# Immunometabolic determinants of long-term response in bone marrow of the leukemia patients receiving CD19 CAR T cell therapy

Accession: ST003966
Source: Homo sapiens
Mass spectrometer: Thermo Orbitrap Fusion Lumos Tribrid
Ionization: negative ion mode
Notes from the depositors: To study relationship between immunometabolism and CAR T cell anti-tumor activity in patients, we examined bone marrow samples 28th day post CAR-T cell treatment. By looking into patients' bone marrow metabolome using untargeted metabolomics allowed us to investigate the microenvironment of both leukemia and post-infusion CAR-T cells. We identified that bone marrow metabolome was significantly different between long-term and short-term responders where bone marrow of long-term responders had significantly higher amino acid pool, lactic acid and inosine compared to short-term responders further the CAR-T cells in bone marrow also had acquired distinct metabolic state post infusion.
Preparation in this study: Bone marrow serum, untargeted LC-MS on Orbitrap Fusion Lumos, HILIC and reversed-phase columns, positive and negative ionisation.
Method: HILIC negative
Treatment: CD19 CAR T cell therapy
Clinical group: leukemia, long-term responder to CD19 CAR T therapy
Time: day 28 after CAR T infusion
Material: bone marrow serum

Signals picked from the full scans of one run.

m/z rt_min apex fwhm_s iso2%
156.945 6.12 8.1e4 14 -
219.845 6.13 1.7e5 8 -
221.842 6.13 1.3e5 7 -
305.034 6.13 1.2e5 10 -
599.321 6.13 9.4e4 3 -
92.928 6.14 1.1e6 4 -
619.290 6.14 2.2e5 3 24
256.822 6.14 8.3e4 7 -
283.082 6.15 9.7e5 3 -
128.999 6.15 7.9e5 3 -
223.029 6.15 5.9e5 3 -
225.026 6.15 5.5e5 3 -
130.996 6.15 5.0e5 3 -
227.023 6.15 1.8e5 3 -
116.010 6.15 1.3e5 13 -
597.305 6.15 1.2e5 3 -
319.056 6.15 8.9e4 2 -
132.993 6.15 8.5e4 4 -
237.113 6.15 8.1e4 8 -
144.030 6.16 9.5e4 3 -
167.046 6.16 9.0e4 3 -
334.006 6.16 7.7e4 3 -
150.056 6.17 3.0e5 3 -
293.971 6.17 1.8e5 3 -
230.023 6.17 1.6e5 3 -
253.827 6.17 8.0e4 8 -
255.822 6.18 1.1e6 9 -
259.816 6.18 4.0e5 9 -
224.057 6.18 1.9e5 3 -
112.989 6.18 1.3e5 10 -
314.082 6.18 1.3e5 3 -
244.109 6.18 1.1e5 4 -
130.087 6.18 7.1e4 13 -
257.819 6.18 1.1e6 10 -
595.290 6.18 2.7e5 3 -
160.936 6.18 1.5e5 12 -
218.093 6.18 8.4e4 12 -
428.077 6.19 2.4e5 3 -
171.114 6.19 1.5e5 4 -
96.970 6.19 9.9e4 12 -
240.074 6.19 7.9e4 3 -
363.029 6.19 7.5e4 2 -
123.902 6.20 1.7e5 13 -
145.062 6.20 1.7e5 3 -
282.991 6.20 7.1e4 3 -
543.298 6.21 1.4e5 3 -
250.039 6.21 1.1e5 3 -
507.321 6.21 8.3e4 3 -
493.305 6.21 7.2e4 3 -
269.055 6.22 3.8e5 5 27
151.061 6.22 2.2e5 7 -
311.169 6.22 1.7e5 13 -
181.000 6.22 1.4e5 12 -
369.083 6.22 9.7e4 3 -
238.913 6.22 8.3e4 10 -
300.040 6.23 4.1e5 12 -
313.093 6.23 1.4e5 3 -
100.023 6.23 1.2e5 12 -
157.037 6.23 1.0e5 11 -
611.381 6.23 9.5e4 5 -
146.867 6.24 4.1e5 12 -
138.890 6.24 2.9e5 10 -
161.914 6.24 1.3e5 11 -
347.163 6.24 1.3e5 4 -
179.038 6.24 1.0e5 12 -
134.904 6.24 9.7e4 6 -
96.976 6.24 7.4e4 11 -
187.038 6.25 7.7e5 5 34
144.870 6.25 4.0e5 11 -
173.004 6.25 2.1e5 8 -
227.129 6.25 2.0e5 12 -
265.119 6.25 1.4e5 3 -
148.864 6.25 1.3e5 10 -
220.971 6.25 1.3e5 9 -
223.098 6.25 9.1e4 4 -
129.994 6.25 7.5e4 10 -
179.841 6.25 7.4e4 5 -
204.825 6.25 7.4e4 10 -
239.905 6.25 3.2e5 10 72
152.884 6.25 1.2e5 10 -
302.115 6.25 9.9e4 3 -
156.866 6.25 9.7e4 11 -
526.249 6.25 9.3e4 3 -
399.166 6.25 8.8e4 3 -
155.866 6.26 9.6e5 11 -
217.003 6.26 2.2e5 12 -
195.045 6.26 1.8e5 10 -
157.863 6.26 1.6e5 11 -
154.869 6.26 1.6e5 11 -
172.842 6.26 1.5e5 5 -
174.840 6.26 1.5e5 5 -
172.830 6.26 1.1e5 7 -
167.837 6.26 1.0e5 21 -
262.621 6.26 8.2e4 3 -
98.972 6.26 7.6e4 5 -
182.989 6.26 7.4e4 12 -
197.817 6.26 7.1e4 6 -
94.925 6.27 1.3e6 19 -
293.176 6.27 6.4e5 14 -
263.950 6.27 6.1e5 28 36
